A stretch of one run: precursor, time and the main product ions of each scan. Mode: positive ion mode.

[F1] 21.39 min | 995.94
| m/z | rel. int. |
|---|---|
| 313.36 | 3 |
| 318.41 | 5 |
| 331.81 | 6 |
| 356.24 | 3 |
| 395.64 | 3 |
| 429.64 | 3 |
| 430.68 | 3 |
| 431.86 | 3 |
| 444.55 | 4 |
| 449.38 | 36 |
| 450.39 | 24 |
| 452.48 | 4 |
| 488.39 | 3 |
| 496.41 | 3 |
| 513.51 | 3 |
| 514.11 | 4 |
| 516.45 | 5 |
| 600.97 | 3 |
| 604.49 | 5 |
| 622.57 | 28 |
| 639.59 | 48 |
| 640.57 | 60 |
| 654.60 | 3 |
| 657.54 | 27 |
| 658.56 | 91 |
| 672.57 | 8 |
| 689.70 | 5 |
| 690.58 | 8 |
| 711.74 | 3 |
| 713.56 | 16 |
| 714.73 | 51 |
| 893.18 | 3 |
| 910.82 | 98 |
| 928.71 | 100 |
| 946.89 | 6 |
| 953.41 | 6 |

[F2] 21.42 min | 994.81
| m/z | rel. int. |
|---|---|
| 305.33 | 3 |
| 325.18 | 3 |
| 331.47 | 4 |
| 373.38 | 4 |
| 389.22 | 4 |
| 395.32 | 3 |
| 413.49 | 7 |
| 425.50 | 11 |
| 429.41 | 4 |
| 431.49 | 3 |
| 443.34 | 7 |
| 449.43 | 49 |
| 451.52 | 5 |
| 469.83 | 5 |
| 493.27 | 4 |
| 497.55 | 10 |
| 513.47 | 5 |
| 515.65 | 9 |
| 531.37 | 7 |
| 533.24 | 7 |
| 547.37 | 2 |
| 583.59 | 3 |
| 585.65 | 5 |
| 595.53 | 6 |
| 603.62 | 8 |
| 621.52 | 43 |
| 635.94 | 4 |
| 639.63 | 76 |
| 657.51 | 96 |
| 659.33 | 4 |
| 713.69 | 45 |
| 731.61 | 3 |
| 909.82 | 81 |
| 927.18 | 6 |
| 927.83 | 100 |
| 945.69 | 10 |

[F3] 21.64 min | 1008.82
| m/z | rel. int. |
|---|---|
| 301.44 | 6 |
| 320.90 | 5 |
| 327.38 | 5 |
| 331.40 | 5 |
| 387.17 | 3 |
| 389.48 | 9 |
| 393.23 | 5 |
| 395.66 | 3 |
| 405.47 | 8 |
| 429.55 | 5 |
| 449.38 | 41 |
| 451.47 | 5 |
| 467.73 | 3 |
| 481.29 | 3 |
| 495.48 | 8 |
| 526.90 | 6 |
| 531.19 | 4 |
| 545.30 | 4 |
| 547.89 | 3 |
| 567.88 | 9 |
| 579.85 | 6 |
| 582.81 | 3 |
| 595.49 | 6 |
| 603.57 | 4 |
| 609.54 | 3 |
| 613.93 | 3 |
| 621.47 | 27 |
| 639.57 | 37 |
| 657.58 | 100 |
| 671.40 | 4 |
| 727.54 | 22 |
| 895.73 | 4 |
| 923.82 | 28 |
| 941.71 | 74 |
| 956.05 | 4 |
| 973.54 | 4 |

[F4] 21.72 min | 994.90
| m/z | rel. int. |
|---|---|
| 331.32 | 4 |
| 351.44 | 5 |
| 385.31 | 3 |
| 389.44 | 6 |
| 405.31 | 7 |
| 417.32 | 6 |
| 421.68 | 5 |
| 425.52 | 8 |
| 429.38 | 6 |
| 431.42 | 9 |
| 443.54 | 12 |
| 449.44 | 42 |
| 487.57 | 3 |
| 497.61 | 5 |
| 515.34 | 13 |
| 529.41 | 4 |
| 531.55 | 5 |
| 567.43 | 3 |
| 595.50 | 7 |
| 603.56 | 4 |
| 621.56 | 28 |
| 639.43 | 74 |
| 641.48 | 3 |
| 653.72 | 3 |
| 657.49 | 100 |
| 658.32 | 4 |
| 671.36 | 4 |
| 689.49 | 3 |
| 713.65 | 64 |
| 720.11 | 3 |
| 731.72 | 4 |
| 891.50 | 7 |
| 909.77 | 67 |
| 927.66 | 90 |
| 928.28 | 5 |
| 959.45 | 4 |

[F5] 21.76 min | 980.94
| m/z | rel. int. |
|---|---|
| 291.23 | 5 |
| 313.53 | 3 |
| 317.57 | 2 |
| 325.20 | 3 |
| 371.48 | 8 |
| 429.42 | 5 |
| 431.53 | 9 |
| 433.64 | 10 |
| 449.44 | 47 |
| 481.50 | 4 |
| 497.44 | 5 |
| 503.42 | 3 |
| 515.40 | 8 |
| 531.33 | 5 |
| 547.86 | 2 |
| 577.58 | 5 |
| 585.75 | 8 |
| 587.36 | 4 |
| 595.88 | 5 |
| 603.57 | 10 |
| 621.47 | 36 |
| 639.61 | 79 |
| 657.59 | 100 |
| 659.51 | 2 |
| 671.67 | 5 |
| 685.79 | 3 |
| 699.71 | 46 |
| 712.01 | 3 |
| 729.73 | 4 |
| 877.83 | 8 |
| 895.73 | 81 |
| 913.79 | 36 |
| 931.81 | 3 |
| 937.69 | 4 |
| 963.18 | 6 |

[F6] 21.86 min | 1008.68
| m/z | rel. int. |
|---|---|
| 301.17 | 3 |
| 331.16 | 9 |
| 341.37 | 3 |
| 349.41 | 4 |
| 371.45 | 13 |
| 393.29 | 8 |
| 405.20 | 4 |
| 413.42 | 4 |
| 425.49 | 6 |
| 431.31 | 5 |
| 449.44 | 24 |
| 469.31 | 4 |
| 485.35 | 3 |
| 497.39 | 12 |
| 515.31 | 5 |
| 519.37 | 7 |
| 567.77 | 6 |
| 577.54 | 7 |
| 595.69 | 11 |
| 597.80 | 9 |
| 603.56 | 11 |
| 621.58 | 21 |
| 635.41 | 4 |
| 639.45 | 100 |
| 657.57 | 76 |
| 713.60 | 3 |
| 727.66 | 46 |
| 728.30 | 4 |
| 923.59 | 50 |
| 941.70 | 33 |
| 959.73 | 16 |
| 991.18 | 5 |

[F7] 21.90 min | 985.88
| m/z | rel. int. |
|---|---|
| 729.71 | 4 |
| 739.72 | 3 |
| 924.72 | 2 |
| 936.46 | 9 |
| 941.94 | 22 |
| 943.01 | 8 |
| 953.80 | 2 |
| 967.88 | 100 |
| 968.93 | 62 |

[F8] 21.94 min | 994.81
| m/z | rel. int. |
|---|---|
| 321.47 | 4 |
| 331.15 | 5 |
| 369.72 | 3 |
| 389.39 | 2 |
| 405.36 | 5 |
| 413.51 | 10 |
| 425.54 | 5 |
| 429.57 | 12 |
| 431.27 | 5 |
| 435.24 | 2 |
| 443.33 | 11 |
| 449.41 | 51 |
| 451.25 | 2 |
| 469.54 | 4 |
| 481.57 | 9 |
| 497.50 | 4 |
| 500.45 | 3 |
| 513.42 | 3 |
| 515.29 | 7 |
| 533.48 | 3 |
| 579.36 | 6 |
| 585.73 | 3 |
| 595.74 | 3 |
| 603.56 | 3 |
| 621.58 | 47 |
| 639.60 | 58 |
| 641.62 | 5 |
| 657.59 | 100 |
| 659.74 | 3 |
| 671.55 | 7 |
| 690.00 | 3 |
| 713.56 | 54 |
| 731.71 | 4 |
| 909.81 | 41 |
| 927.76 | 84 |
| 945.92 | 4 |

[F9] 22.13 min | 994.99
| m/z | rel. int. |
|---|---|
| 308.97 | 4 |
| 331.44 | 2 |
| 395.31 | 4 |
| 403.37 | 2 |
| 409.39 | 5 |
| 413.53 | 3 |
| 425.46 | 7 |
| 429.44 | 11 |
| 431.34 | 4 |
| 443.34 | 7 |
| 449.38 | 35 |
| 453.55 | 4 |
| 487.53 | 5 |
| 495.29 | 3 |
| 511.30 | 2 |
| 515.67 | 3 |
| 531.34 | 5 |
| 541.53 | 3 |
| 573.33 | 3 |
| 585.71 | 3 |
| 595.76 | 7 |
| 597.68 | 3 |
| 601.40 | 7 |
| 613.68 | 2 |
| 619.63 | 2 |
| 621.67 | 42 |
| 639.54 | 72 |
| 643.68 | 5 |
| 657.65 | 100 |
| 658.47 | 2 |
| 659.69 | 8 |
| 671.59 | 6 |
| 713.04 | 3 |
| 713.64 | 36 |
| 909.77 | 51 |
| 927.64 | 96 |

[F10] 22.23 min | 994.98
| m/z | rel. int. |
|---|---|
| 285.04 | 2 |
| 305.31 | 2 |
| 320.22 | 4 |
| 327.39 | 4 |
| 331.46 | 3 |
| 359.38 | 3 |
| 387.44 | 3 |
| 389.51 | 7 |
| 395.32 | 3 |
| 429.59 | 7 |
| 431.46 | 10 |
| 435.79 | 2 |
| 443.45 | 12 |
| 449.33 | 57 |
| 455.62 | 2 |
| 477.50 | 5 |
| 517.58 | 4 |
| 531.37 | 2 |
| 561.13 | 2 |
| 563.33 | 3 |
| 567.75 | 5 |
| 595.53 | 7 |
| 603.24 | 7 |
| 621.54 | 24 |
| 629.40 | 4 |
| 639.58 | 100 |
| 653.92 | 2 |
| 657.58 | 99 |
| 671.43 | 3 |
| 699.74 | 4 |
| 713.63 | 48 |
| 731.38 | 3 |
| 909.85 | 56 |
| 927.64 | 99 |
| 945.95 | 18 |

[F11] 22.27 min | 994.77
| m/z | rel. int. |
|---|---|
| 331.25 | 4 |
| 389.46 | 4 |
| 395.37 | 5 |
| 413.29 | 7 |
| 421.26 | 3 |
| 425.65 | 3 |
| 429.50 | 6 |
| 431.30 | 4 |
| 433.47 | 3 |
| 443.53 | 9 |
| 449.34 | 46 |
| 451.47 | 3 |
| 453.41 | 3 |
| 469.53 | 3 |
| 471.68 | 6 |
| 473.43 | 3 |
| 495.17 | 5 |
| 497.40 | 14 |
| 515.55 | 4 |
| 531.39 | 4 |
| 533.69 | 5 |
| 577.75 | 3 |
| 603.70 | 10 |
| 621.60 | 26 |
| 635.63 | 3 |
| 639.43 | 61 |
| 657.57 | 58 |
| 671.67 | 7 |
| 711.87 | 3 |
| 713.64 | 47 |
| 743.75 | 5 |
| 847.69 | 5 |
| 891.83 | 7 |
| 909.77 | 49 |
| 927.61 | 100 |
| 945.86 | 9 |

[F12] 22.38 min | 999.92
| m/z | rel. int. |
|---|---|
| 729.69 | 9 |
| 949.92 | 5 |
| 955.86 | 16 |
| 957.05 | 11 |
| 967.83 | 5 |
| 968.83 | 2 |
| 981.82 | 100 |
| 982.96 | 49 |

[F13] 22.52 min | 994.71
| m/z | rel. int. |
|---|---|
| 281.01 | 6 |
| 311.52 | 4 |
| 331.30 | 9 |
| 365.54 | 4 |
| 389.55 | 8 |
| 425.48 | 6 |
| 431.35 | 11 |
| 435.57 | 8 |
| 443.34 | 7 |
| 449.50 | 58 |
| 451.56 | 7 |
| 471.51 | 6 |
| 481.41 | 5 |
| 497.58 | 6 |
| 499.55 | 6 |
| 511.63 | 4 |
| 513.52 | 10 |
| 515.47 | 8 |
| 531.70 | 11 |
| 555.65 | 7 |
| 573.39 | 5 |
| 601.33 | 12 |
| 603.55 | 8 |
| 613.61 | 5 |
| 621.48 | 21 |
| 629.92 | 7 |
| 639.50 | 70 |
| 641.78 | 4 |
| 657.56 | 100 |
| 671.39 | 4 |
| 689.71 | 10 |
| 699.80 | 3 |
| 713.63 | 67 |
| 909.71 | 84 |
| 927.71 | 100 |
| 945.61 | 8 |

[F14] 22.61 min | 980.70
| m/z | rel. int. |
|---|---|
| 319.44 | 5 |
| 357.56 | 7 |
| 387.40 | 6 |
| 405.24 | 4 |
| 413.53 | 4 |
| 429.48 | 7 |
| 431.41 | 6 |
| 443.38 | 6 |
| 449.33 | 50 |
| 451.75 | 3 |
| 469.40 | 4 |
| 485.55 | 5 |
| 515.40 | 20 |
| 577.64 | 4 |
| 585.17 | 3 |
| 595.69 | 9 |
| 603.97 | 4 |
| 613.61 | 12 |
| 621.58 | 19 |
| 639.63 | 61 |
| 657.54 | 100 |
| 689.65 | 9 |
| 699.56 | 33 |
| 711.41 | 7 |
| 718.07 | 7 |
| 877.94 | 30 |
| 895.82 | 58 |
| 913.71 | 99 |
| 931.89 | 16 |

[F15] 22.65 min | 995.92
| m/z | rel. int. |
|---|---|
| 313.23 | 11 |
| 320.43 | 4 |
| 331.19 | 4 |
| 354.07 | 4 |
| 389.24 | 5 |
| 394.70 | 4 |
| 425.76 | 5 |
| 443.63 | 5 |
| 449.43 | 15 |
| 450.42 | 15 |
| 459.69 | 5 |
| 471.35 | 5 |
| 497.45 | 5 |
| 514.08 | 7 |
| 515.65 | 13 |
| 531.71 | 3 |
| 533.41 | 4 |
| 596.42 | 5 |
| 604.81 | 10 |
| 621.48 | 17 |
| 622.72 | 32 |
| 639.58 | 17 |
| 640.61 | 57 |
| 657.75 | 45 |
| 658.71 | 58 |
| 672.67 | 12 |
| 696.79 | 7 |
| 711.55 | 6 |
| 713.55 | 8 |
| 714.58 | 34 |
| 726.01 | 4 |
| 910.19 | 11 |
| 910.86 | 52 |
| 928.66 | 100 |
| 929.31 | 6 |
| 947.11 | 19 |

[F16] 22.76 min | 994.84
| m/z | rel. int. |
|---|---|
| 331.52 | 5 |
| 359.23 | 4 |
| 389.41 | 4 |
| 405.38 | 6 |
| 413.60 | 6 |
| 423.96 | 4 |
| 425.32 | 7 |
| 429.24 | 7 |
| 443.50 | 16 |
| 449.47 | 46 |
| 485.22 | 6 |
| 497.44 | 6 |
| 511.32 | 4 |
| 517.63 | 4 |
| 529.80 | 4 |
| 531.26 | 13 |
| 533.49 | 7 |
| 577.64 | 6 |
| 595.94 | 8 |
| 601.51 | 4 |
| 603.52 | 7 |
| 613.44 | 9 |
| 621.54 | 47 |
| 639.62 | 86 |
| 640.55 | 7 |
| 657.60 | 100 |
| 667.44 | 3 |
| 671.49 | 13 |
| 713.63 | 30 |
| 731.86 | 4 |
| 907.89 | 4 |
| 909.65 | 58 |
| 927.73 | 98 |
| 945.63 | 8 |
| 952.13 | 5 |
| 963.69 | 5 |

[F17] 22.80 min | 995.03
| m/z | rel. int. |
|---|---|
| 305.33 | 3 |
| 387.64 | 4 |
| 393.60 | 3 |
| 395.14 | 6 |
| 411.29 | 4 |
| 429.46 | 8 |
| 431.30 | 10 |
| 443.61 | 4 |
| 444.63 | 3 |
| 449.37 | 26 |
| 469.49 | 5 |
| 473.44 | 8 |
| 515.38 | 7 |
| 529.82 | 4 |
| 531.46 | 10 |
| 559.38 | 5 |
| 601.49 | 7 |
| 603.50 | 7 |
| 621.52 | 31 |
| 639.52 | 87 |
| 657.65 | 100 |
| 658.63 | 4 |
| 695.66 | 7 |
| 713.57 | 50 |
| 714.55 | 5 |
| 892.01 | 8 |
| 909.65 | 63 |
| 927.59 | 81 |
| 941.62 | 3 |
| 945.27 | 4 |
| 945.99 | 15 |

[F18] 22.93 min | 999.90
| m/z | rel. int. |
|---|---|
| 729.64 | 6 |
| 949.85 | 4 |
| 950.67 | 3 |
| 955.98 | 15 |
| 957.02 | 6 |
| 968.92 | 2 |
| 981.87 | 100 |
| 982.98 | 46 |

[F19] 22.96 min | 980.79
| m/z | rel. int. |
|---|---|
| 321.14 | 8 |
| 371.42 | 6 |
| 389.42 | 9 |
| 401.49 | 6 |
| 405.30 | 8 |
| 425.48 | 5 |
| 431.55 | 9 |
| 433.45 | 7 |
| 443.40 | 11 |
| 449.47 | 28 |
| 451.14 | 13 |
| 469.60 | 3 |
| 485.76 | 3 |
| 497.24 | 9 |
| 513.47 | 6 |
| 515.51 | 6 |
| 533.48 | 3 |
| 541.66 | 5 |
| 595.53 | 5 |
| 603.80 | 4 |
| 613.46 | 3 |
| 621.60 | 28 |
| 639.50 | 77 |
| 657.56 | 100 |
| 667.52 | 9 |
| 671.65 | 5 |
| 676.71 | 5 |
| 685.64 | 5 |
| 689.79 | 9 |
| 699.60 | 89 |
| 717.68 | 7 |
| 895.69 | 100 |
| 913.70 | 87 |
| 927.95 | 3 |
| 931.72 | 6 |
| 956.13 | 5 |

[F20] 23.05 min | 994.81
| m/z | rel. int. |
|---|---|
| 313.28 | 10 |
| 317.28 | 3 |
| 337.16 | 5 |
| 357.30 | 3 |
| 360.60 | 3 |
| 387.28 | 3 |
| 395.47 | 3 |
| 431.24 | 13 |
| 443.40 | 3 |
| 449.40 | 29 |
| 451.44 | 5 |
| 457.51 | 3 |
| 487.64 | 3 |
| 497.46 | 5 |
| 515.37 | 3 |
| 531.29 | 5 |
| 533.49 | 6 |
| 541.70 | 3 |
| 595.48 | 9 |
| 603.30 | 2 |
| 621.67 | 21 |
| 629.61 | 2 |
| 639.57 | 100 |
| 640.19 | 2 |
| 657.57 | 70 |
| 689.85 | 5 |
| 711.82 | 2 |
| 713.60 | 31 |
| 731.93 | 7 |
| 765.99 | 2 |
| 855.88 | 3 |
| 873.57 | 5 |
| 909.65 | 52 |
| 927.70 | 62 |
| 941.95 | 3 |
| 945.78 | 20 |

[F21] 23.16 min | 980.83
| m/z | rel. int. |
|---|---|
| 331.36 | 5 |
| 371.41 | 3 |
| 373.51 | 3 |
| 389.34 | 4 |
| 413.35 | 9 |
| 415.40 | 3 |
| 425.48 | 8 |
| 431.45 | 3 |
| 443.36 | 14 |
| 449.39 | 70 |
| 455.23 | 3 |
| 469.20 | 5 |
| 479.61 | 6 |
| 483.51 | 3 |
| 497.29 | 11 |
| 515.41 | 12 |
| 519.58 | 7 |
| 531.16 | 8 |
| 533.38 | 10 |
| 577.56 | 17 |
| 585.70 | 4 |
| 603.87 | 4 |
| 621.66 | 47 |
| 639.60 | 82 |
| 657.56 | 100 |
| 699.61 | 34 |
| 717.55 | 3 |
| 767.98 | 3 |
| 895.80 | 85 |
| 913.25 | 27 |
| 913.88 | 96 |
| 963.09 | 12 |

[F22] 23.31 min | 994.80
| m/z | rel. int. |
|---|---|
| 313.23 | 2 |
| 331.36 | 6 |
| 359.96 | 5 |
| 361.45 | 4 |
| 369.55 | 6 |
| 377.61 | 4 |
| 401.41 | 2 |
| 411.48 | 3 |
| 429.47 | 17 |
| 431.44 | 3 |
| 437.70 | 2 |
| 443.38 | 8 |
| 449.42 | 40 |
| 451.52 | 3 |
| 459.42 | 3 |
| 477.66 | 6 |
| 481.21 | 3 |
| 513.51 | 2 |
| 515.43 | 2 |
| 595.40 | 7 |
| 603.57 | 4 |
| 621.66 | 21 |
| 622.34 | 4 |
| 639.01 | 3 |
| 639.64 | 59 |
| 657.56 | 100 |
| 671.69 | 9 |
| 713.66 | 23 |
| 891.66 | 2 |
| 909.82 | 55 |
| 927.61 | 94 |
| 941.75 | 2 |
| 945.28 | 2 |
| 945.89 | 3 |

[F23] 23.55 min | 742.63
| m/z | rel. int. |
|---|---|
| 349.30 | 2 |
| 443.42 | 3 |
| 447.46 | 3 |
| 449.40 | 28 |
| 461.43 | 14 |
| 531.13 | 2 |
| 621.47 | 5 |
| 639.54 | 20 |
| 657.58 | 100 |
| 675.49 | 58 |
| 693.54 | 2 |

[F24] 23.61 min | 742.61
| m/z | rel. int. |
|---|---|
| 407.36 | 4 |
| 429.43 | 2 |
| 443.37 | 2 |
| 447.42 | 5 |
| 449.39 | 33 |
| 461.48 | 17 |
| 621.55 | 5 |
| 639.50 | 16 |
| 657.52 | 100 |
| 675.52 | 63 |
| 693.66 | 4 |

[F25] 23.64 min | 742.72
| m/z | rel. int. |
|---|---|
| 349.32 | 3 |
| 407.33 | 2 |
| 431.36 | 2 |
| 447.55 | 3 |
| 449.33 | 29 |
| 461.43 | 19 |
| 621.64 | 5 |
| 639.50 | 19 |
| 657.54 | 100 |
| 658.64 | 7 |
| 675.51 | 63 |
| 676.41 | 3 |

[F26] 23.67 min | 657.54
| m/z | rel. int. |
|---|---|
| 223.04 | 5 |
| 225.05 | 5 |
| 233.16 | 4 |
| 252.92 | 4 |
| 263.10 | 4 |
| 265.12 | 10 |
| 287.26 | 8 |
| 323.19 | 4 |
| 327.36 | 10 |
| 329.40 | 4 |
| 331.27 | 6 |
| 345.26 | 5 |
| 347.18 | 7 |
| 361.40 | 4 |
| 371.37 | 4 |
| 373.47 | 5 |
| 387.43 | 5 |
| 425.29 | 6 |
| 429.39 | 10 |
| 433.68 | 4 |
| 449.32 | 18 |
| 451.47 | 10 |
| 469.54 | 12 |
| 471.50 | 8 |
| 473.37 | 9 |
| 479.37 | 7 |
| 487.50 | 7 |
| 497.40 | 13 |
| 515.57 | 11 |
| 531.46 | 6 |
| 533.42 | 4 |
| 595.53 | 12 |
| 603.68 | 7 |
| 613.56 | 14 |
| 621.51 | 54 |
| 639.57 | 100 |

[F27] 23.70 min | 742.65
| m/z | rel. int. |
|---|---|
| 349.31 | 2 |
| 429.44 | 3 |
| 443.39 | 3 |
| 447.38 | 4 |
| 449.42 | 27 |
| 461.38 | 17 |
| 513.57 | 2 |
| 531.32 | 3 |
| 621.48 | 7 |
| 639.55 | 19 |
| 657.52 | 100 |
| 658.44 | 2 |
| 674.93 | 6 |
| 675.57 | 55 |
| 693.62 | 3 |

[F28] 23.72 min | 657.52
| m/z | rel. int. |
|---|---|
| 265.23 | 6 |
| 327.42 | 7 |
| 341.33 | 2 |
| 343.26 | 2 |
| 345.13 | 2 |
| 375.28 | 3 |
| 387.44 | 6 |
| 405.17 | 8 |
| 411.60 | 2 |
| 417.58 | 3 |
| 425.18 | 4 |
| 425.94 | 2 |
| 429.31 | 10 |
| 443.49 | 11 |
| 449.44 | 8 |
| 451.53 | 9 |
| 455.56 | 3 |
| 469.41 | 9 |
| 479.30 | 3 |
| 483.32 | 2 |
| 487.38 | 3 |
| 497.52 | 11 |
| 513.44 | 5 |
| 515.60 | 6 |
| 545.66 | 2 |
| 577.46 | 3 |
| 595.56 | 16 |
| 603.44 | 3 |
| 613.75 | 8 |
| 621.61 | 35 |
| 639.53 | 100 |

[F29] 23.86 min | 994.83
| m/z | rel. int. |
|---|---|
| 331.27 | 4 |
| 369.29 | 2 |
| 371.37 | 2 |
| 389.26 | 5 |
| 411.49 | 2 |
| 413.10 | 3 |
| 425.39 | 4 |
| 429.32 | 7 |
| 431.44 | 3 |
| 443.41 | 6 |
| 449.33 | 41 |
| 451.47 | 3 |
| 469.51 | 3 |
| 481.21 | 2 |
| 497.58 | 5 |
| 513.47 | 3 |
| 515.33 | 9 |
| 517.39 | 3 |
| 531.36 | 7 |
| 533.49 | 3 |
| 577.69 | 3 |
| 595.56 | 6 |
| 603.57 | 7 |
| 621.58 | 38 |
| 639.53 | 81 |
| 657.63 | 99 |
| 671.59 | 5 |
| 689.74 | 3 |
| 713.64 | 49 |
| 731.72 | 4 |
| 891.51 | 3 |
| 909.71 | 64 |
| 927.73 | 100 |
| 945.77 | 11 |

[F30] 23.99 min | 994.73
| m/z | rel. int. |
|---|---|
| 331.38 | 5 |
| 387.38 | 2 |
| 389.45 | 3 |
| 405.34 | 3 |
| 413.46 | 3 |
| 425.39 | 5 |
| 429.47 | 10 |
| 431.32 | 7 |
| 443.47 | 6 |
| 449.41 | 43 |
| 469.43 | 3 |
| 497.42 | 4 |
| 513.40 | 4 |
| 515.37 | 6 |
| 531.38 | 3 |
| 533.49 | 3 |
| 577.61 | 3 |
| 595.62 | 4 |
| 601.53 | 4 |
| 603.54 | 8 |
| 613.59 | 2 |
| 621.66 | 44 |
| 639.57 | 75 |
| 657.54 | 100 |
| 659.54 | 2 |
| 671.51 | 4 |
| 713.62 | 50 |
| 731.68 | 4 |
| 891.75 | 6 |
| 899.70 | 2 |
| 909.71 | 58 |
| 927.75 | 84 |
| 945.68 | 10 |

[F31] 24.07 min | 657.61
| m/z | rel. int. |
|---|---|
| 209.17 | 3 |
| 237.20 | 3 |
| 263.17 | 2 |
| 273.07 | 2 |
| 293.33 | 2 |
| 315.33 | 5 |
| 321.49 | 7 |
| 323.39 | 2 |
| 353.47 | 3 |
| 363.43 | 2 |
| 383.35 | 2 |
| 389.42 | 3 |
| 393.37 | 3 |
| 409.57 | 3 |
| 425.39 | 6 |
| 429.53 | 4 |
| 435.40 | 2 |
| 443.45 | 13 |
| 449.34 | 17 |
| 451.47 | 4 |
| 469.36 | 4 |
| 487.39 | 4 |
| 489.15 | 2 |
| 513.57 | 11 |
| 533.56 | 4 |
| 565.74 | 2 |
| 595.64 | 4 |
| 603.74 | 2 |
| 613.65 | 5 |
| 621.61 | 16 |
| 639.58 | 100 |

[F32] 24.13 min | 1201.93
| m/z | rel. int. |
|---|---|
| 369.31 | 2 |
| 439.33 | 3 |
| 453.53 | 4 |
| 461.54 | 4 |
| 479.45 | 9 |
| 497.52 | 6 |
| 541.32 | 3 |
| 559.57 | 12 |
| 577.69 | 13 |
| 585.59 | 10 |
| 596.03 | 2 |
| 603.61 | 48 |
| 621.54 | 78 |
| 623.53 | 3 |
| 639.63 | 17 |
| 651.54 | 2 |
| 707.65 | 3 |
| 817.56 | 2 |
| 819.80 | 8 |
| 845.81 | 5 |
| 849.73 | 3 |
| 863.79 | 100 |
| 865.61 | 2 |
| 877.75 | 3 |
| 879.76 | 4 |
| 881.80 | 19 |
| 897.69 | 2 |
| 905.88 | 6 |
| 923.75 | 27 |
| 929.68 | 3 |
| 941.74 | 33 |
| 945.57 | 2 |
| 955.57 | 3 |
| 959.67 | 52 |
| 1183.97 | 14 |
| 1201.82 | 35 |

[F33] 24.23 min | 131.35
| m/z | rel. int. |
|---|---|
| 109.97 | 12 |
| 110.91 | 100 |
| 118.96 | 26 |
| 119.88 | 2 |

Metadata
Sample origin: Celastrus orbiculatus
Instrument: Thermo LTQ
Title: 20200424 Celastrace orbiculatus CBNU
Keywords: Dihydroagarofuran
Accession: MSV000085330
